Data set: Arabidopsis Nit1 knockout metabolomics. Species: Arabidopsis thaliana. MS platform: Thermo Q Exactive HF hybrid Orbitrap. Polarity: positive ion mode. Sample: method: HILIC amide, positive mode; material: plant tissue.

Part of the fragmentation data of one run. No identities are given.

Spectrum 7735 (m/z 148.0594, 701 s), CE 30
# mass	INTENSITY
55.0546	739
84.0446	999
89.0224	649
109.0815	529
148.0589	757

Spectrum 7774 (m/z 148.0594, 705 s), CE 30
# mass	INTENSITY
67.9230	494
84.0447	999
103.0383	456
148.0595	565

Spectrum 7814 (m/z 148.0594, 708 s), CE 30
# mass	INTENSITY
63.0070	567
74.2562	467
84.0447	999
126.2322	470

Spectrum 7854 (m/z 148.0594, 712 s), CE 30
# mass	INTENSITY
55.0546	739
84.0447	904
98.0603	999

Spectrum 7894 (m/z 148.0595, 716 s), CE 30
# mass	INTENSITY
55.0546	469
63.0070	590
63.9263	382
84.0446	999
89.0222	563
148.0588	418

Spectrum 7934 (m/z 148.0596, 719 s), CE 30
# mass	INTENSITY
55.0546	357
82.0651	358
84.0444	999
89.0220	371
103.0383	359
148.0598	503

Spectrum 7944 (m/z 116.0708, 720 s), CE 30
# mass	INTENSITY
70.0654	999
116.0709	271

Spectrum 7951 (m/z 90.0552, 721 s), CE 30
# mass	INTENSITY
72.0809	999

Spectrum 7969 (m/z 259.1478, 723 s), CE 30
# mass	INTENSITY
65.6674	95
75.8693	102
83.1311	79
92.2883	92
137.2422	100
154.9696	999
190.6787	85
209.7565	87
219.4000	132

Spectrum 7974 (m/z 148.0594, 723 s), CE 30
# mass	INTENSITY
82.0651	700
84.0447	947
130.0504	777
139.8772	627
148.0598	999

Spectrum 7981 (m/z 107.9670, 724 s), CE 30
# mass	INTENSITY
55.5246	525
69.8640	572
80.0495	999
90.4868	613
98.7403	639
101.7468	615

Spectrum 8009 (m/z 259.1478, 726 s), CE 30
# mass	INTENSITY
62.9820	77
113.9106	82
154.9689	999
218.8856	175

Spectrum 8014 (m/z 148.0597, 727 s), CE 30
# mass	INTENSITY
55.0547	254
82.0658	268
84.0447	999
102.0552	275
148.0596	315

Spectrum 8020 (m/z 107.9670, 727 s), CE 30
# mass	INTENSITY
51.7739	650
56.1863	812
56.9680	816
75.2073	768
80.0496	999
95.7079	723

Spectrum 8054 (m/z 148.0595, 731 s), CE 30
# mass	INTENSITY
55.0548	714
78.9151	597
84.0444	999
98.0606	719
103.0380	686
148.0589	639

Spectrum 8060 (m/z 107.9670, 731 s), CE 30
# mass	INTENSITY
77.4175	204
80.0496	999

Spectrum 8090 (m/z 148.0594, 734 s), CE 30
# mass	INTENSITY
55.0546	544
66.9067	490
74.9565	453
84.0447	999
89.0225	476
148.0600	744

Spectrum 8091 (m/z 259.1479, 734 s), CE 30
# mass	INTENSITY
56.3642	54
115.2875	55
115.4262	59
154.9694	999

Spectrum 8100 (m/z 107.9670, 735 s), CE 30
# mass	INTENSITY
61.5482	468
66.3533	524
80.0494	999

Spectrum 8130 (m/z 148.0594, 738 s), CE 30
# mass	INTENSITY
67.0016	477
84.0447	999
94.0623	473
148.0600	867

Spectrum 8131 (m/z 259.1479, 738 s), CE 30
# mass	INTENSITY
70.7210	51
81.3408	61
154.9694	999
243.2617	61

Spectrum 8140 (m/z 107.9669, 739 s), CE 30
# mass	INTENSITY
51.9371	190
61.9105	202
65.8870	200
80.0496	999

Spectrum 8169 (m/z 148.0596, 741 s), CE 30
# mass	INTENSITY
55.0547	766
63.0068	652
84.0443	999
111.9761	624

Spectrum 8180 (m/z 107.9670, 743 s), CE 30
# mass	INTENSITY
51.1201	180
55.6353	179
57.4340	165
60.0510	184
60.1322	201
63.4124	194
80.0496	999
85.3738	191

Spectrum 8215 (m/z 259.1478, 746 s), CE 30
# mass	INTENSITY
62.9820	109
154.9694	999
165.1214	64
220.2811	118

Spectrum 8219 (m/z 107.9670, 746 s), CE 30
# mass	INTENSITY
67.6190	512
78.2737	481
80.0496	999
80.9224	471

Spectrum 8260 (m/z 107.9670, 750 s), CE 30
# mass	INTENSITY
53.8108	215
64.2845	266
74.3552	249
76.0290	229
80.0496	999
95.7673	254

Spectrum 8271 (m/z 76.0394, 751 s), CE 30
# mass	INTENSITY
52.3788	666
58.0655	999
76.0397	988

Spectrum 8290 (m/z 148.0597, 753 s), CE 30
# mass	INTENSITY
84.0444	999
102.0295	237

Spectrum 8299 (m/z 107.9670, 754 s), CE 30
# mass	INTENSITY
59.2393	626
80.0496	999
